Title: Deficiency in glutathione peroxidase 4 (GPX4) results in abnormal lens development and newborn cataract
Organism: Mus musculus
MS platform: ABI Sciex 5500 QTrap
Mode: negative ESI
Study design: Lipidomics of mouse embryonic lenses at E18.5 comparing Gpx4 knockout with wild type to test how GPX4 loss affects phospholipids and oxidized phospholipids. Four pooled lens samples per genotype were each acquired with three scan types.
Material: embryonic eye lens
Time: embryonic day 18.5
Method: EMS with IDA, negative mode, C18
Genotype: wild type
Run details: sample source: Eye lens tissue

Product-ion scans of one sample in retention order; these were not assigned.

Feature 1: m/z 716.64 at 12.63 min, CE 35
m_z = [477.87, 451.67, 386.63, 282.99, 281.61, 280.63, 254.60, 252.36]
int = [7, 9, 7, 7, 3, 100, 48, 4]

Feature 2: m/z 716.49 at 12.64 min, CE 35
m_z = [716.31, 477.71, 451.62, 386.67, 280.56, 255.36, 254.54, 252.45, 195.27]
int = [43, 12, 10, 6, 100, 13, 48, 11, 3]

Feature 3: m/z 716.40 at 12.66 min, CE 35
m_z = [716.28, 478.51, 477.60, 461.81, 451.78, 386.58, 282.71, 281.31, 280.65, 254.53, 252.60]
int = [34, 3, 8, 4, 26, 4, 14, 8, 100, 73, 18]

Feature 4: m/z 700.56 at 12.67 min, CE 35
m_z = [461.75, 443.77, 436.92, 435.73, 417.62, 374.70, 280.57, 254.59]
int = [7, 7, 9, 46, 33, 6, 100, 22]

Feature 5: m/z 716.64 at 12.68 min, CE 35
m_z = [716.26, 616.61, 479.81, 477.70, 451.65, 433.66, 422.29, 360.65, 330.50, 282.63, 280.57, 254.61, 252.73]
int = [100, 6, 3, 23, 28, 4, 3, 5, 4, 3, 85, 83, 21]

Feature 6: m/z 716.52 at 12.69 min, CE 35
m_z = [716.22, 479.73, 477.75, 451.75, 432.55, 283.01, 282.57, 280.60, 254.55, 252.65]
int = [54, 3, 27, 12, 4, 8, 7, 100, 76, 20]

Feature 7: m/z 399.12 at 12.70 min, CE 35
m_z = [378.38, 358.41, 350.36, 338.44, 320.23, 318.30, 298.53, 294.23, 274.54, 264.37, 260.21, 248.19, 230.16, 190.25, 184.52]
int = [35, 26, 22, 74, 43, 17, 13, 100, 48, 78, 30, 96, 39, 26, 22]

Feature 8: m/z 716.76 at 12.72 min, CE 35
m_z = [548.56, 464.55, 388.10, 386.69, 369.70, 282.82, 280.53, 254.56, 252.76]
int = [7, 10, 66, 29, 7, 47, 100, 67, 7]

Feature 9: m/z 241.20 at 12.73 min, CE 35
m_z = [220.32, 200.86, 200.40, 197.28, 196.40, 192.38, 182.35, 180.25, 178.20, 176.40, 168.20, 156.25, 154.27, 152.29, 136.23, 132.95, 132.36, 130.31, 116.35]
int = [100, 17, 26, 14, 66, 28, 26, 28, 4, 14, 4, 16, 34, 14, 31, 13, 85, 19, 53]

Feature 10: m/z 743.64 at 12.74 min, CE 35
m_z = [743.28, 478.67, 477.55, 475.28, 307.74, 282.91, 281.72, 280.60]
int = [32, 32, 14, 5, 10, 6, 72, 100]

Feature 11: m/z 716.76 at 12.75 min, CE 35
m_z = [451.80, 280.57, 255.65, 254.64, 252.61]
int = [23, 100, 5, 69, 14]

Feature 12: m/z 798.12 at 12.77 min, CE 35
m_z = [631.53, 586.68, 377.59, 320.48]
int = [50, 67, 100, 83]

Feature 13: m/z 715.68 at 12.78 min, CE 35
m_z = [697.42, 695.59, 655.54, 635.74, 595.54, 587.55, 567.76, 529.65, 511.35, 471.24, 465.48, 460.74, 457.17, 448.56, 439.35, 410.16, 404.88, 402.03, 386.69, 380.52, 370.32, 359.64, 331.48, 304.56, 282.36, 280.67, 279.99, 254.41]
int = [18, 10, 8, 15, 6, 11, 7, 7, 13, 11, 14, 16, 10, 13, 13, 15, 11, 6, 100, 13, 17, 6, 10, 7, 13, 57, 6, 16]

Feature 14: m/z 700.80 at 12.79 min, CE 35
m_z = [700.72, 461.68, 443.69, 435.72, 419.07, 417.54, 374.50, 281.40, 280.63, 254.62, 252.49]
int = [11, 16, 5, 56, 3, 22, 7, 6, 100, 16, 4]

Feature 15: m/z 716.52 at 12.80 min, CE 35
m_z = [716.26, 556.09, 477.72, 451.59, 282.73, 280.51, 254.64, 254.25]
int = [30, 5, 7, 3, 12, 100, 43, 16]

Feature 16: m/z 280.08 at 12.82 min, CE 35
m_z = [279.91, 259.25, 238.95]
int = [83, 100, 25]

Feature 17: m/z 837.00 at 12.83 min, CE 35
m_z = [836.94, 816.78, 756.74, 656.64, 649.58, 636.62, 612.62, 610.40, 608.72, 572.53, 552.60, 532.56, 502.75, 486.60, 478.49, 461.77, 460.67, 449.84, 434.53, 402.48, 398.50, 386.63, 380.63, 362.43, 360.32, 336.36, 331.43, 330.67]
int = [80, 39, 38, 62, 50, 38, 52, 38, 43, 45, 100, 43, 68, 38, 52, 73, 77, 36, 32, 80, 39, 34, 41, 32, 36, 39, 98, 75]

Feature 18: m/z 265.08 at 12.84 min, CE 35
m_z = [245.64, 244.34, 236.36, 224.38, 218.24, 216.32, 204.47, 196.30, 192.40, 184.35, 180.43, 178.45, 176.26, 130.20, 118.39, 112.51]
int = [5, 100, 8, 28, 6, 48, 14, 19, 6, 12, 16, 19, 6, 7, 5, 5]

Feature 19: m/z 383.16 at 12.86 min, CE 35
m_z = [362.48, 354.38, 344.29, 342.45, 339.27, 336.95, 334.56, 322.41, 318.38, 316.48, 314.46, 302.47, 298.23, 294.46, 282.41, 279.35, 278.20, 262.32, 258.83, 258.25, 256.52, 254.51, 250.43, 238.42, 232.42, 230.48, 218.35, 206.23]
int = [100, 4, 8, 81, 4, 6, 15, 65, 20, 9, 31, 58, 47, 13, 16, 5, 23, 5, 6, 14, 8, 19, 9, 43, 7, 21, 13, 8]

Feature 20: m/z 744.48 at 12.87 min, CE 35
m_z = [744.17, 479.77, 477.96, 370.32, 310.96, 308.84, 282.68, 281.39, 280.57]
int = [21, 29, 3, 5, 5, 5, 64, 7, 100]

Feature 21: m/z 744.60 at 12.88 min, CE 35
m_z = [479.75, 438.00, 308.85, 282.70, 281.80, 280.63]
int = [34, 3, 14, 48, 11, 100]

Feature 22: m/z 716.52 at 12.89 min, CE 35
m_z = [388.23, 345.27, 280.61, 255.31, 254.51]
int = [4, 10, 100, 17, 38]

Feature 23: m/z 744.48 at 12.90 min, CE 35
m_z = [744.24, 479.77, 461.71, 418.68, 308.63, 282.46, 281.65, 280.67]
int = [29, 33, 13, 5, 5, 36, 8, 100]

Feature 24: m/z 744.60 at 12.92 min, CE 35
m_z = [479.79, 310.36, 308.81, 284.64, 282.76, 281.53, 280.59]
int = [17, 6, 4, 12, 47, 6, 100]

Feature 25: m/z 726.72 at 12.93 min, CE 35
m_z = [517.92, 461.78, 450.43, 443.54, 400.70, 281.97, 280.64]
int = [5, 16, 4, 10, 10, 13, 100]

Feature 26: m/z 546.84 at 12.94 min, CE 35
m_z = [506.75, 466.62, 446.50, 423.54, 406.59, 402.23, 382.43, 380.54, 376.74, 364.34, 362.37, 342.48, 334.61, 314.98, 306.26]
int = [52, 7, 15, 7, 26, 100, 56, 19, 15, 30, 52, 15, 26, 44, 15]

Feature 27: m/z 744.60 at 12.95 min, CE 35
m_z = [744.31, 479.77, 308.75, 282.72, 281.36, 280.63]
int = [18, 18, 6, 34, 7, 100]

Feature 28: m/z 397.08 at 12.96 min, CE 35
m_z = [378.40, 376.39, 356.58, 336.65, 330.54, 328.44, 316.47, 308.37, 268.11, 258.61, 180.91]
int = [22, 98, 65, 52, 13, 17, 100, 13, 7, 13, 13]

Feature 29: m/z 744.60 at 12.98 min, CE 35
m_z = [572.41, 479.72, 308.70, 283.61, 282.55, 280.56, 254.76]
int = [3, 19, 5, 4, 45, 100, 7]

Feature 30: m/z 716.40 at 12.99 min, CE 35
m_z = [716.15, 451.78, 282.65, 280.57, 254.61, 252.70]
int = [24, 7, 12, 100, 47, 8]

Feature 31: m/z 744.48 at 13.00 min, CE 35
m_z = [434.73, 282.52, 281.79, 280.52]
int = [4, 7, 9, 100]

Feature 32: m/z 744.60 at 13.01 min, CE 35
m_z = [282.61, 281.37, 280.59]
int = [30, 14, 100]

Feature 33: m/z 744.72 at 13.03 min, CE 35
m_z = [282.58, 281.67, 280.65]
int = [31, 5, 100]

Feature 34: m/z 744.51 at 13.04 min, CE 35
m_z = [744.24, 479.76, 308.70, 282.67, 281.55, 280.73, 254.53, 195.31]
int = [23, 32, 19, 23, 9, 100, 17, 5]

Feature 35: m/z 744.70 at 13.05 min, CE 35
m_z = [282.71, 281.54, 280.63, 254.49]
int = [35, 8, 100, 18]

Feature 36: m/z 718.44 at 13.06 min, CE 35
m_z = [718.27, 479.73, 280.51, 254.76, 254.22]
int = [39, 5, 39, 100, 7]

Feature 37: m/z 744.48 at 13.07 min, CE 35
m_z = [744.18, 479.78, 477.82, 461.74, 308.62, 284.40, 282.65, 281.69, 280.55, 254.61]
int = [24, 54, 4, 4, 7, 3, 36, 9, 100, 21]

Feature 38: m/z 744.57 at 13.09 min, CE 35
m_z = [282.81, 282.32, 280.63, 254.65]
int = [18, 4, 100, 19]

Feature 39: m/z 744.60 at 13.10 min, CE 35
m_z = [744.20, 560.62, 505.82, 479.77, 461.64, 459.85, 308.83, 284.28, 282.61, 280.59, 254.50]
int = [25, 3, 5, 18, 5, 8, 4, 5, 32, 100, 16]

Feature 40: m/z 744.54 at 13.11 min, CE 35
m_z = [744.25, 479.75, 308.54, 282.58, 280.68, 254.72]
int = [33, 17, 5, 52, 100, 58]

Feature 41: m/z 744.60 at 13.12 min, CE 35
m_z = [479.77, 309.05, 308.56, 282.70, 281.36, 280.64, 254.64]
int = [48, 6, 7, 26, 15, 100, 24]

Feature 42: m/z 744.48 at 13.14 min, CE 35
m_z = [284.34, 282.67, 281.56, 280.67, 254.69]
int = [8, 27, 10, 100, 39]

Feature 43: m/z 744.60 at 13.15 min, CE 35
m_z = [505.92, 479.73, 282.69, 282.04, 280.54, 254.70]
int = [8, 15, 20, 9, 100, 14]

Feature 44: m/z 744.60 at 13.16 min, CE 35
m_z = [282.76, 281.78, 280.66, 254.99, 254.55]
int = [22, 4, 100, 6, 12]

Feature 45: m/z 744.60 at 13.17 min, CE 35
m_z = [376.74, 282.85, 280.60, 254.49]
int = [4, 5, 100, 26]

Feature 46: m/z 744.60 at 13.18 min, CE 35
m_z = [282.69, 281.20, 280.54, 254.74]
int = [29, 4, 100, 59]

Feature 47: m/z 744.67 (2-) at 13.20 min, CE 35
m_z = [744.29, 505.47, 479.64, 468.53, 282.64, 280.54, 254.67, 254.31]
int = [5, 6, 13, 12, 10, 100, 20, 18]

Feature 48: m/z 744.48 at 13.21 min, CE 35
m_z = [283.65, 282.63, 280.65, 254.60]
int = [3, 33, 100, 71]

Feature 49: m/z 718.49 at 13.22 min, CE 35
m_z = [718.36, 254.69]
int = [10, 100]

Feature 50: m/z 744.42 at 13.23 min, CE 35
m_z = [282.68, 281.55, 280.71, 254.59]
int = [9, 19, 100, 34]

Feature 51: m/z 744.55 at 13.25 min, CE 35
m_z = [536.55, 517.48, 495.30, 412.69, 282.67, 280.60, 254.62, 252.63]
int = [5, 6, 5, 6, 6, 100, 43, 9]
